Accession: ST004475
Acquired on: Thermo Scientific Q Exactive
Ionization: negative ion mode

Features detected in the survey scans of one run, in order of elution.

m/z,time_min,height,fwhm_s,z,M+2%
299.006,8.81,1.0e5,51,-,-
236.971,8.81,4.6e4,60,-,-
141.071,8.82,3.0e5,5,1,-
256.996,8.82,4.2e4,54,-,-
156.945,8.82,4.0e4,16,-,-
140.964,8.83,2.9e5,6,-,-
323.029,8.83,1.0e5,9,-,-
337.001,8.83,4.0e4,12,-,-
118.927,8.84,4.2e4,16,-,-
300.049,8.84,3.7e4,9,-,-
142.925,8.84,3.4e4,15,-,-
221.060,8.85,3.5e4,15,-,-
613.140,8.86,7.5e4,7,1,-
97.931,8.86,3.5e4,20,-,-
140.964,8.87,3.0e5,4,1,-
83.001,8.87,4.5e4,9,-,-
159.939,8.88,1.9e5,16,-,-
220.996,8.88,5.0e4,51,-,-
111.009,8.90,1.1e5,7,-,-
161.936,8.90,5.3e4,14,-,-
187.905,8.90,4.5e4,20,-,-
141.071,8.91,3.0e5,5,-,-
100.926,8.92,6.7e4,20,-,-
144.916,8.92,6.0e4,21,-,-
174.992,8.93,2.8e5,59,-,-
565.048,8.94,2.6e5,8,1,7
571.068,8.94,1.7e5,7,1,-
568.058,8.94,5.3e4,7,-,-
587.030,8.94,3.4e4,7,-,-
140.963,8.95,1.7e5,4,-,-
132.982,8.95,5.0e4,21,-,-
148.907,8.97,9.1e4,32,-,-
165.019,9.01,2.3e5,13,1,-
205.072,9.02,1.3e5,10,-,-
198.954,9.02,6.5e4,35,-,-
161.046,9.06,2.4e5,11,1,-
191.056,9.07,8.7e4,25,-,-
140.964,9.08,2.0e5,11,-,-
96.976,9.08,1.8e5,21,-,-
173.045,9.08,1.3e5,173,-,-
123.027,9.08,4.6e4,21,-,-
280.957,9.08,4.6e4,31,-,-
257.114,9.08,3.3e4,6,-,-
131.035,9.09,2.4e5,11,-,-
98.972,9.09,2.1e5,11,-,-
304.061,9.09,5.7e4,6,-,-
297.107,9.09,5.5e4,6,-,-
156.997,9.09,5.1e4,15,-,-
83.001,9.10,4.2e4,26,-,-
354.062,9.11,3.2e4,5,-,-
140.963,9.13,2.0e5,8,-,-
189.041,9.13,7.7e4,26,-,-
410.564,9.13,4.5e4,5,-,-
159.894,9.13,3.9e4,16,-,-
238.870,9.13,3.2e4,19,-,-
162.893,9.14,5.7e4,18,-,-
156.895,9.14,3.6e4,16,-,-
234.872,9.14,3.4e4,15,-,-
240.871,9.16,4.7e4,16,-,-
175.025,9.17,1.1e5,21,-,-
177.040,9.17,6.8e4,24,-,-
205.035,9.18,9.5e4,12,-,-
135.895,9.18,8.2e4,13,-,-
160.893,9.18,3.9e4,16,-,-
235.046,9.19,3.9e4,9,-,-
188.957,9.19,3.6e4,6,-,-
136.892,9.20,2.2e5,12,-,-
132.900,9.20,3.7e4,12,-,-
116.888,9.20,3.5e4,15,-,-
169.985,9.21,2.4e5,8,-,-
140.963,9.21,1.9e5,8,-,-
168.043,9.21,4.1e4,14,-,-
141.071,9.22,2.0e5,11,-,-
427.026,9.22,1.2e5,14,-,-
115.921,9.22,1.1e5,14,-,-
448.004,9.22,8.1e4,9,-,-
259.022,9.22,8.0e4,8,-,-
148.033,9.22,4.8e4,18,-,-
159.939,9.23,3.1e5,12,1,28
141.070,9.23,1.6e5,5,-,-
236.953,9.23,9.6e4,12,-,-
192.911,9.23,5.7e4,12,-,-
95.980,9.23,4.6e4,110,-,-
196.902,9.23,3.1e4,8,-,-
117.929,9.24,3.1e5,14,-,-
179.038,9.24,1.9e5,26,-,-
114.934,9.24,1.5e5,13,-,-
142.925,9.24,6.3e4,10,-,-
156.945,9.24,5.5e4,13,-,-
356.104,9.24,3.8e4,23,-,-
247.057,9.24,3.4e4,6,-,-
195.906,9.25,1.7e5,12,1,-
118.927,9.25,9.4e4,12,-,-
505.979,9.27,1.3e5,6,-,-
132.924,9.27,3.1e4,11,-,-
154.947,9.28,6.6e4,113,-,-
76.970,9.28,5.5e4,106,-,-
164.021,9.28,4.1e4,12,-,-
252.486,9.29,3.7e5,6,-,-
174.934,9.29,5.4e4,12,-,-
252.988,9.29,3.7e4,7,-,-
194.030,9.31,1.8e5,3,-,-
191.104,9.31,1.0e5,4,-,-
206.968,9.31,3.7e4,7,-,-
140.964,9.32,1.9e5,14,-,-
161.914,9.32,7.6e4,13,-,-
171.911,9.32,7.4e4,12,-,-
260.976,9.32,6.2e4,4,-,-
282.958,9.32,4.2e4,3,-,-
173.009,9.33,2.0e5,8,-,-
194.030,9.34,3.4e5,5,-,-
87.009,9.34,3.4e5,11,-,-
293.997,9.34,1.9e5,3,-,-
337.041,9.34,1.5e5,2,-,-
216.854,9.34,5.0e4,12,-,-
288.959,9.34,3.7e4,2,-,-
216.020,9.34,3.5e4,5,-,-
97.001,9.35,2.9e5,6,-,-
217.016,9.35,1.3e5,5,-,-
338.067,9.35,1.1e5,5,-,-
161.009,9.35,5.4e4,8,-,-
83.001,9.35,4.3e4,11,-,-
186.992,9.35,3.2e4,3,-,-
196.976,9.36,3.6e5,7,-,-
152.986,9.36,7.1e4,9,-,-
274.872,9.36,6.5e4,4,-,-
163.025,9.36,4.0e4,8,-,-
266.900,9.37,2.5e5,4,-,-
284.911,9.37,2.4e5,5,1,-
190.935,9.37,1.6e5,10,-,-
269.910,9.37,1.3e5,4,-,-
191.103,9.37,1.2e5,6,-,-
264.942,9.37,9.4e4,4,-,-
174.988,9.37,8.4e4,13,-,-
156.999,9.37,7.8e4,74,-,-
196.885,9.37,6.7e4,3,-,-
210.992,9.37,5.8e4,11,-,-
287.921,9.38,1.4e5,6,-,-
410.563,9.38,1.1e5,5,-,-
285.963,9.38,5.1e4,5,-,-
496.108,9.38,4.0e4,7,-,-
267.953,9.38,3.3e4,4,-,-
176.926,9.39,2.2e5,5,-,-
198.893,9.39,1.3e5,17,-,-
282.953,9.39,9.3e4,5,-,-
219.012,9.39,7.4e4,15,-,-
296.820,9.39,6.8e4,5,-,-
377.013,9.39,3.2e4,6,-,-
225.004,9.39,3.1e4,21,-,-
198.918,9.40,2.5e5,5,-,-
194.900,9.40,2.3e5,18,-,-
523.999,9.40,4.3e4,9,-,-
209.030,9.40,3.2e4,11,-,-
116.983,9.41,5.6e4,16,-,-
264.952,9.41,4.6e4,7,-,-
383.950,9.41,3.7e4,5,-,-
89.991,9.41,3.3e4,11,-,-
180.900,9.41,3.3e4,8,-,-
458.853,9.42,4.8e4,36,-,-
294.872,9.42,4.5e4,13,-,-
290.949,9.42,4.3e4,8,-,-
220.943,9.42,4.2e4,16,-,-
411.065,9.42,3.9e4,6,-,-
195.033,9.43,1.2e5,4,-,-
295.986,9.43,1.1e5,10,-,-
177.010,9.43,6.1e4,4,-,-
500.972,9.43,5.1e4,8,-,-
432.856,9.43,3.3e4,13,-,-
293.959,9.43,3.2e4,7,-,-
488.877,9.44,2.3e5,12,-,-
282.962,9.44,2.0e5,9,-,-
194.859,9.44,1.6e5,4,-,-
140.963,9.44,1.5e5,7,-,-
194.030,9.44,1.5e5,5,-,-
285.973,9.44,1.1e5,9,-,-
265.043,9.44,9.2e4,8,-,-
608.836,9.44,6.4e4,18,-,-
644.907,9.44,5.6e4,12,-,-
423.161,9.44,3.9e4,5,-,-
706.812,9.44,3.8e4,9,-,-
262.032,9.44,3.6e4,5,-,-
684.831,9.44,3.4e4,9,-,-
118.999,9.44,3.2e4,9,-,-
742.883,9.44,3.1e4,5,-,-
198.918,9.45,3.3e5,17,-,-
334.880,9.45,1.8e5,23,-,-
202.932,9.45,7.2e4,18,-,-
198.983,9.45,5.5e4,16,-,-
179.884,9.45,5.5e4,9,-,-
380.939,9.45,4.8e4,8,-,-
280.910,9.45,4.5e4,44,-,-
288.997,9.45,3.8e4,8,-,-
297.986,9.45,3.4e4,8,-,-
512.822,9.46,1.2e5,15,-,-
292.915,9.46,9.7e4,9,-,-
496.863,9.46,7.8e4,14,-,-
186.965,9.46,6.3e4,19,-,-
114.020,9.46,5.5e4,3,-,-
362.051,9.46,4.6e4,5,-,-
98.956,9.47,1.9e5,21,-,-
140.977,9.47,1.8e5,22,-,-
610.800,9.47,7.6e4,10,-,-
305.069,9.47,4.1e4,12,-,-
196.984,9.47,3.6e4,3,-,-
122.966,9.47,3.2e4,7,-,-
414.846,9.48,8.8e4,12,-,-
191.105,9.48,7.3e4,4,-,-
105.955,9.48,5.2e4,6,-,-
409.146,9.48,5.0e4,27,-,-
232.902,9.48,4.4e4,21,-,-
412.882,9.49,3.4e5,21,-,-
398.886,9.49,1.3e5,12,-,-
510.859,9.49,1.2e5,20,-,-
294.928,9.49,1.0e5,13,-,-
586.854,9.49,8.6e4,11,-,-
138.980,9.49,5.7e4,17,-,-
397.890,9.49,3.8e4,5,-,-
300.909,9.49,3.6e4,18,-,-
158.127,9.49,3.3e4,3,-,-
159.965,9.50,3.4e5,24,-,-
425.081,9.50,7.0e4,13,-,-
97.976,9.50,3.9e4,11,-,-
352.890,9.50,3.7e4,4,-,-
105.960,9.50,3.7e4,8,-,-
190.935,9.51,6.4e4,9,-,-
132.946,9.51,4.1e4,21,-,-
196.933,9.51,3.8e4,18,-,-
196.806,9.51,3.4e4,11,-,-
194.859,9.52,1.5e5,6,-,-
176.861,9.52,7.8e4,9,-,-
179.976,9.52,4.6e4,12,-,-
278.950,9.52,3.7e4,10,-,-
87.009,9.53,2.2e5,3,-,-
194.030,9.53,1.1e5,3,-,-
99.006,9.53,7.3e4,11,-,-
289.115,9.53,5.8e4,9,-,-
312.172,9.53,4.3e4,46,-,-
175.946,9.54,6.1e4,21,-,-
148.906,9.55,5.1e4,14,-,-
97.959,9.56,4.4e4,18,-,-
213.964,9.56,3.6e4,30,-,-
194.860,9.57,1.0e5,6,-,-
141.071,9.58,1.5e5,10,-,-
139.980,9.58,4.4e4,17,-,-
156.999,9.59,8.6e4,27,-,-
532.841,9.61,4.5e4,13,-,-
98.964,9.62,3.9e4,9,-,-
105.955,9.62,3.6e4,10,-,-
140.964,9.63,1.3e5,5,-,-
176.861,9.63,4.3e4,7,-,-
604.069,9.63,3.5e4,5,-,-
78.981,9.64,1.6e5,4,-,-
211.001,9.64,3.5e4,12,-,-
236.903,9.65,9.6e4,44,-,-
195.033,9.65,7.1e4,6,-,-
78.981,9.66,3.4e5,10,-,-
141.070,9.66,1.6e5,5,-,-
325.184,9.66,1.3e5,120,-,-
297.153,9.66,9.0e4,103,-,-
194.928,9.66,8.0e4,11,-,-
434.864,9.66,5.6e4,30,-,-
630.818,9.66,3.6e4,22,-,-
292.020,9.67,4.8e4,4,-,-
585.047,9.68,2.3e5,5,1,-
113.025,9.68,1.4e5,12,-,-
175.025,9.68,9.3e4,5,-,-
323.029,9.68,4.3e4,7,-,-
196.885,9.68,4.0e4,12,-,-
300.001,9.68,3.4e4,4,-,-
601.009,9.69,4.6e4,4,-,-
165.041,9.69,3.8e4,4,-,-
83.001,9.69,3.5e4,5,-,-
265.042,9.71,2.3e5,8,-,-
262.032,9.71,5.6e4,8,-,-
363.020,9.71,4.2e4,7,-,-
259.022,9.72,1.2e5,8,-,-
138.971,9.74,5.9e4,60,-,-
252.992,9.74,4.5e4,7,-,-
506.351,9.74,4.1e4,4,-,-
254.959,9.75,1.1e5,37,-,-
97.001,9.75,9.3e4,2,-,-
263.976,9.75,4.4e4,8,-,-
701.942,9.75,4.3e4,8,-,-
301.475,9.75,3.7e4,7,-,-
252.491,9.77,3.1e5,8,-,-
603.965,9.77,2.9e5,10,1,-
140.963,9.77,1.7e5,7,-,-
625.947,9.77,9.0e4,12,-,-
312.464,9.77,8.1e4,8,-,-
587.979,9.77,7.8e4,8,-,-
505.624,9.77,5.1e4,7,-,-
83.001,9.77,4.4e4,23,-,-
723.924,9.77,4.0e4,10,-,-
527.970,9.78,2.3e5,11,1,-
263.475,9.78,2.2e5,9,-,-
293.486,9.78,1.1e5,8,-,-
78.982,9.80,1.6e5,5,-,-
238.981,9.81,3.1e4,18,-,-
273.002,9.83,3.0e5,8,1,-
191.104,9.83,5.1e4,3,-,-
78.981,9.83,1.9e5,4,-,-
78.936,9.83,1.5e5,4,-,-
274.872,9.83,6.2e4,14,-,-
370.979,9.83,6.2e4,7,-,-
402.011,9.85,8.1e4,10,-,-
95.976,9.85,3.5e4,60,-,-
165.041,9.85,3.4e4,6,-,-
135.051,9.86,3.6e4,22,-,-
314.880,9.87,3.4e4,22,-,-
254.913,9.88,3.1e5,37,-,-
141.071,9.88,1.8e5,3,-,-
83.049,9.88,4.3e4,20,-,-
164.021,9.89,6.3e4,29,-,-
336.888,9.90,8.8e4,19,-,-
105.955,9.90,3.5e4,6,-,-
179.038,9.94,2.0e5,39,-,-
140.964,9.94,1.8e5,6,-,-
159.939,9.94,6.5e4,28,-,-
83.001,9.94,4.5e4,24,-,-
191.106,9.94,3.6e4,3,-,-
156.999,9.96,8.6e4,9,-,-
165.041,9.96,3.7e4,180,-,-
96.939,9.97,3.2e5,3,-,-
83.050,9.99,4.0e4,7,-,-
141.071,10.01,1.9e5,7,-,-
293.997,10.01,5.3e4,29,-,-
337.041,10.01,3.8e4,37,-,-
78.937,10.02,1.3e5,5,-,-
191.106,10.02,4.6e4,3,-,-
140.963,10.04,1.9e5,5,-,-
194.030,10.04,1.0e5,54,-,-
195.906,10.04,5.9e4,33,-,-
190.935,10.04,5.9e4,14,-,-
294.993,10.05,2.2e5,30,-,-
442.017,10.05,8.4e4,15,-,-
191.104,10.06,6.5e4,19,-,-
362.039,10.06,5.5e4,25,-,-
378.013,10.07,9.7e4,22,-,-
241.961,10.07,3.7e4,5,-,-
105.955,10.07,3.7e4,12,-,-
83.001,10.07,3.4e4,5,-,-
399.995,10.08,5.2e4,29,-,-
475.989,10.09,5.0e4,19,-,-
122.985,10.10,1.6e5,27,-,-
324.083,10.11,5.6e4,27,-,-
497.971,10.11,4.4e4,21,-,-
252.924,10.11,4.4e4,30,-,-
191.106,10.11,3.2e4,11,-,-
156.999,10.13,8.2e4,4,-,-
217.108,10.13,3.4e4,43,-,-
244.084,10.14,5.4e4,24,-,-
259.022,10.15,6.5e4,9,-,-
241.959,10.16,5.1e4,14,-,-
243.083,10.18,3.7e5,27,-,-
240.977,10.18,5.8e4,7,-,-
402.995,10.19,1.9e5,12,-,-
167.973,10.19,4.1e4,13,-,-
141.071,10.20,1.8e5,2,-,-
140.964,10.20,1.4e5,5,-,-
190.936,10.20,6.5e4,17,-,-
242.202,10.20,4.5e4,8,-,-
504.943,10.20,3.6e4,10,-,-
168.114,10.20,3.4e4,8,-,-
241.961,10.20,3.2e4,4,-,-
425.146,10.20,3.1e4,19,-,-
483.965,10.22,5.6e4,11,-,-
141.070,10.23,1.9e5,20,-,-
242.200,10.23,5.2e4,21,-,-
168.113,10.23,3.9e4,24,-,-
105.955,10.23,3.5e4,5,-,-
98.974,10.24,1.5e5,23,-,-
156.999,10.25,8.3e4,10,-,-
96.960,10.29,3.7e5,5,-,-
140.964,10.31,1.2e5,5,-,-
179.038,10.32,1.9e5,23,1,-
141.071,10.35,1.3e5,2,-,-
156.999,10.35,8.8e4,7,-,-
173.104,10.36,1.2e5,31,-,-
136.863,10.40,3.3e4,6,-,-
140.963,10.41,2.0e5,13,-,-
96.939,10.41,1.8e5,2,-,-
141.071,10.41,1.3e5,2,-,-
78.982,10.41,4.9e4,3,-,-
105.955,10.41,3.3e4,6,-,-
97.001,10.42,9.1e4,3,-,-
78.981,10.44,6.3e4,7,-,-
96.960,10.45,2.8e5,9,-,-
141.070,10.45,1.9e5,15,-,-
97.000,10.45,1.7e5,10,-,-
652.171,10.45,5.6e4,7,1,-
83.049,10.45,4.4e4,38,-,-
105.955,10.45,3.2e4,3,-,-
156.999,10.47,7.8e4,4,-,-
78.937,10.50,5.4e4,7,-,-
105.017,10.54,1.1e5,177,-,-
667.064,10.55,2.8e5,10,1,-
333.029,10.55,2.3e5,10,2,-
612.148,10.55,1.9e5,12,1,-
305.571,10.55,1.2e5,11,-,-
535.084,10.55,3.4e4,10,-,-
